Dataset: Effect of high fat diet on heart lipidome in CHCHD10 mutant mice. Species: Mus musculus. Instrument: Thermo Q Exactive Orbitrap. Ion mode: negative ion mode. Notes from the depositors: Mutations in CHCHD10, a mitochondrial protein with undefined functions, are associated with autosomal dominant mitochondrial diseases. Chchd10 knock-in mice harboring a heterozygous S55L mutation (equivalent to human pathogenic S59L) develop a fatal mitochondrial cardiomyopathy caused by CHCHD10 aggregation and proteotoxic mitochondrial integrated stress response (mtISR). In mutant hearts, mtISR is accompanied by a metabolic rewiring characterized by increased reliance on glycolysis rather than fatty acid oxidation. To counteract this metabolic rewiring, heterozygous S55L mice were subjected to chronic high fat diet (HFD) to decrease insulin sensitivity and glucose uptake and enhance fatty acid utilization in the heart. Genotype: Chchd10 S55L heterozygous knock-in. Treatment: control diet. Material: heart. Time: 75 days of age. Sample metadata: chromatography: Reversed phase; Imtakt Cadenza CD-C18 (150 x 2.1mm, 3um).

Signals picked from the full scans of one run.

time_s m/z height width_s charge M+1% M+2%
1394 727.0027 5.8e4 7 - - -
1394 1531.0390 4.5e4 21 - - -
1395 768.7093 1.1e5 11 1 43 -
1395 724.6826 9.7e4 9 1 40 -
1395 1076.8266 6.1e4 11 1 76 -
1395 915.9124 5.2e4 12 1 87 -
1397 1507.0438 1.9e5 15 - - -
1397 1226.9104 8.3e4 8 1 99 46
1397 1538.9863 7.6e4 15 - - -
1397 1488.0276 7.2e4 15 - - -
1397 1389.9786 5.0e4 11 1 76 46
1398 1442.0110 2.3e5 13 1 87 -
1398 1415.9964 1.1e5 12 1 82 -
1398 1413.0058 8.3e4 14 - - -
1398 298.1568 4.8e4 252 - - -
1400 1469.0310 1.3e5 15 1 46 -
1400 887.5658 9.3e4 5 - - -
1400 1052.8278 8.6e4 12 1 86 -
1400 805.5806 8.5e4 5 - - -
1400 878.5922 7.4e4 8 1 65 -
1400 747.5171 6.5e4 5 - - -
1400 833.6108 5.9e4 5 - - -
1400 714.5074 5.3e4 4 - - -
1400 743.5431 5.2e4 5 - - -
1401 1438.0157 1.5e5 17 1 80 -
1401 881.4776 1.0e5 6 1 44 -
1401 603.8929 4.9e4 65 - - -
1402 1465.9708 3.4e5 277 - - -
1403 340.2036 1.2e5 281 - - -
1403 601.8962 6.3e4 59 - - -
1403 1378.9837 5.9e4 12 1 50 -
1403 782.7251 4.6e4 11 1 52 -
1406 632.8867 9.5e4 103 - - -
1406 885.9018 8.9e4 11 1 64 25
1407 636.8794 6.2e4 55 1 41 -
1408 1483.0422 3.8e5 25 1 49 -
1408 1418.0131 1.1e5 10 1 95 31
1408 1508.0531 9.9e4 26 1 77 -
1409 1444.0235 9.4e4 23 1 67 32
1409 828.5776 5.1e4 10 - - -
1412 796.7414 6.2e4 11 1 67 -
1412 1054.8432 5.4e4 12 1 75 -
1414 1433.0270 3.2e5 24 1 40 11
1414 752.7148 6.2e4 8 1 44 -
1415 862.6858 1.3e5 12 1 73 21
1416 1459.0468 4.3e5 14 1 47 -
1416 600.8969 5.1e4 67 - - -
1418 927.9496 6.6e4 11 1 73 32
1419 1485.0622 9.1e4 23 1 46 -
1420 909.5099 5.3e4 8 - - -
1420 248.9221 4.8e4 138 - - -
1422 1466.9737 1.2e5 275 - - -
1429 1461.0641 1.3e5 12 1 49 -
1431 1418.1060 5.8e4 11 1 112 50
1432 969.9964 5.4e4 11 1 64 26
1432 780.7466 5.1e4 10 1 46 -
1435 902.8204 4.5e4 10 1 64 -
1450 1486.1665 1.4e5 12 1 108 59
1450 930.8517 5.6e4 10 1 73 -
1451 735.0451 1.2e5 216 - - -
1470 1554.2301 4.9e4 11 1 95 60
1494 804.5779 1.2e5 5 1 50 -
1494 854.5934 1.2e5 5 1 58 -
1494 802.5626 5.4e4 5 1 60 -
1494 878.5942 5.2e4 6 - - -
1494 828.5782 5.2e4 5 - - -
1494 746.5155 5.1e4 6 - - -
1494 743.5444 4.5e4 6 - - -
1502 377.2733 8.7e4 187 - - -
1517 493.1126 5.3e4 130 - - -
1522 804.5780 7.7e4 5 - - -
1522 257.8196 6.8e4 119 - - -
1522 255.8226 6.0e4 117 - - -
1523 492.1100 2.0e5 138 - - -
1523 396.1468 1.3e5 217 - - -
1523 496.1030 1.1e5 143 - - -
1523 424.1785 8.9e4 209 - - -
1523 495.1094 5.8e4 156 - - -
1523 736.0460 5.8e4 216 - - -
1523 734.0491 5.5e4 182 - - -
1523 382.1312 5.0e4 208 - - -
1523 733.0504 4.5e4 165 - - -
1523 297.8695 4.4e4 135 - - -
1524 410.1625 1.3e5 217 1 22 -
1524 271.0552 1.1e5 212 1 11 -
1527 494.1066 2.4e5 157 - - -
1531 1190.0648 9.5e4 9 1 90 46
1553 1258.1272 2.4e5 9 1 99 50
1577 1326.1896 8.3e4 10 1 104 54
1604 393.1726 8.2e4 185 - - -
1616 379.1568 8.8e4 181 - - -
1624 407.1880 6.2e4 148 - - -
1627 361.1639 4.4e4 204 - - -
1637 316.9098 5.6e4 14 - - -
1639 269.0439 4.9e4 238 - - -
1639 384.8977 4.7e4 12 - - -
1641 254.0651 1.0e5 167 1 13 -
1641 299.9197 7.1e4 16 - - -
1642 554.8918 5.2e4 6 - - -
1642 322.0526 4.6e4 126 - - -
1642 341.1095 4.6e4 15 - - -
1642 486.9041 4.4e4 7 - - -
1643 537.9021 2.9e5 9 1 7 -
1643 469.9139 2.1e5 9 - - -
1643 333.9387 1.6e5 10 - - -
1643 367.9071 8.7e4 14 - - -
1643 435.8946 8.3e4 10 1 19 -
1643 458.0279 8.3e4 7 - - -
1643 594.0029 7.1e4 7 - - -
1643 661.9908 6.8e4 7 - - -
1643 595.8610 6.7e4 6 - - -
1643 731.8360 6.4e4 6 - - -
1643 526.0153 6.3e4 9 - - -
1643 387.1153 6.1e4 15 - - -
1643 390.0403 6.0e4 10 - - -
1643 527.8728 5.8e4 6 - - -
1643 622.8793 5.8e4 5 - - -
1643 306.9196 5.7e4 11 - - -
1643 690.8666 5.0e4 7 - - -
1643 663.8492 4.9e4 6 - - -
1644 605.8903 2.7e5 9 1 8 -
1644 673.8773 2.2e5 7 - - -
1644 741.8650 1.7e5 6 - - -
1644 578.8702 1.5e5 9 1 7 32
1644 646.8582 1.4e5 7 - - -
1644 401.9261 1.4e5 10 - - -
1644 510.8822 1.3e5 9 - - -
1644 809.8518 1.2e5 7 - - -
1644 996.8246 1.2e5 5 - - -
1644 714.8455 1.1e5 9 - - -
1644 442.8948 1.0e5 7 - - -
1644 832.6090 1.0e5 6 - - -
1644 782.8338 1.0e5 9 - - -
1644 439.8891 1.0e5 6 - - -
1644 877.8399 1.0e5 6 - - -
1644 503.8823 9.7e4 9 1 27 -
1644 575.8642 8.2e4 6 - - -
1644 945.8259 7.9e4 6 - - -
1644 711.8392 7.7e4 5 - - -
1644 706.9408 7.3e4 82 1 53 32
1644 850.8218 7.0e4 9 - - -
1644 571.8696 6.9e4 9 - - -
1644 265.9511 6.4e4 14 - - -
1644 918.8103 6.3e4 9 1 36 -
1644 236.9307 6.0e4 10 - - -
1644 374.9069 6.0e4 9 - - -
1644 609.5589 5.9e4 12 - - -
1644 729.9786 5.7e4 9 - - -
1644 238.9323 5.6e4 11 - - -
1644 639.8570 5.6e4 7 - - -
1644 233.9309 5.5e4 9 - - -
1644 797.9661 5.0e4 7 - - -
1646 724.8743 5.7e5 7 1 13 6
1646 792.8618 4.2e5 7 1 16 6
1646 860.8496 3.0e5 6 1 13 -
1646 808.8358 2.7e5 6 - - -
1646 249.9785 2.0e5 9 - - -
1646 876.8241 2.0e5 6 - - -
1646 235.9263 2.0e5 7 - - -
1646 928.8374 1.5e5 6 - - -
1646 944.8112 1.4e5 6 - - -
1646 643.8521 9.9e4 6 - - -
1646 1012.7989 9.4e4 6 1 46 -
1646 582.8817 9.0e4 6 - - -
1646 825.8259 8.7e4 6 - - -
1646 507.8765 8.3e4 6 - - -
1646 757.8383 8.1e4 9 - - -
1646 371.9014 7.5e4 6 - - -
1646 1064.8132 6.7e4 5 - - -
1646 650.8691 6.6e4 5 - - -
1646 446.9069 6.1e4 10 - - -
1646 1080.7869 5.3e4 6 - - -
1646 685.8405 5.3e4 7 - - -
1646 617.8525 5.2e4 7 - - -
1646 549.8653 4.8e4 9 - - -
1647 604.8729 5.0e5 7 - - -
1647 536.8852 4.3e5 9 - - -
1647 672.8607 4.0e5 7 - - -
1647 740.8482 3.2e5 7 - - -
1647 468.8975 2.3e5 10 1 6 -
1647 400.9099 1.4e5 11 - - -
1647 688.8346 1.2e5 7 - - -
1647 332.9225 1.0e5 10 - - -
1647 756.8218 1.0e5 7 - - -
1647 514.8941 9.0e4 7 - - -
1647 621.8638 8.9e4 10 - - -
1647 824.8091 8.6e4 6 - - -
1647 689.8513 8.4e4 9 - - -
1647 553.8758 7.7e4 11 - - -
1647 866.8008 7.2e4 10 - - -
1647 892.8002 7.2e4 6 1 73 -
1647 960.7860 5.4e4 6 - - -
1647 485.8880 4.5e4 16 - - -
1648 620.8469 9.4e4 9 - - -
1648 552.8593 7.9e4 10 - - -
1648 798.8121 6.9e4 11 - - -
1648 396.8917 6.2e4 10 - - -
1648 692.8574 6.1e4 7 - - -
1648 834.8493 5.9e4 10 - - -
1648 698.8742 5.8e4 11 - - -
